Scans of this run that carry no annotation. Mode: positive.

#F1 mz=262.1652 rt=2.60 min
90.9768:9999;111.0332:548;121.0620:596

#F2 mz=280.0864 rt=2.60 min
111.0264:1811;113.0598:479;159.0298:1733;239.0892:9999

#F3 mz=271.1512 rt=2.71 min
163.0728:9999;165.0892:410;177.0885:1167;209.1147:1122;239.1252:1042

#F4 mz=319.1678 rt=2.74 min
151.0728:584;163.0728:5576;165.0884:255;177.0888:224;181.0831:1395;195.0988:1535;225.1097:2451;239.1257:375;257.1347:239;259.1437:305;287.1393:5097;319.1656:9999

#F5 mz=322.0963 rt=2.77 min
82.0996:704;84.9599:2377;90.0277:564;227.0946:669;253.0751:1169;271.0849:2030;281.0696:3804;299.0807:9999;317.0909:4006;322.0972:526

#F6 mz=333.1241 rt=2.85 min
163.0728:9999;165.0885:640;177.0884:981;195.0991:1383;207.0983:409;225.1096:4172;239.1255:1435;290.0817:595;333.1236:6616

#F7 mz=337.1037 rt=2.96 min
75.8753:327;337.1035:9999

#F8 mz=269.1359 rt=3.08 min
163.0728:8920;177.0885:9999;207.0990:1460

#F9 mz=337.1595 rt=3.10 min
191.1439:289;244.8230:424;305.1358:408;319.1521:443;337.1608:9999

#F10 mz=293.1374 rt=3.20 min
81.9996:200;90.9766:360;101.0599:3820;153.1227:260;293.1360:9999

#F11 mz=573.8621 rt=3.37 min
83.9287:343;91.9040:411;163.0732:958;177.0889:518;239.1263:814;283.1515:417;380.9932:361;382.0030:790;459.9114:2402;460.9197:828;461.9085:1037;462.9179:442;541.8345:1819;573.8635:9999

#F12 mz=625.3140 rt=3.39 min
177.0889:475;217.0811:1189;249.1073:3003;261.1069:898;293.1332:668;325.1584:453;337.1602:3872;367.1714:923;369.1877:646;399.1945:598;413.2154:616;456.9644:414;563.2773:9999;595.3035:2780

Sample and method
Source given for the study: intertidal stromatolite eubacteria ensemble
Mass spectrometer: Q Exactive
Preparation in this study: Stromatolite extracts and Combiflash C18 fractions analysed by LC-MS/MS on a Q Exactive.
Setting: intertidal pool
Project: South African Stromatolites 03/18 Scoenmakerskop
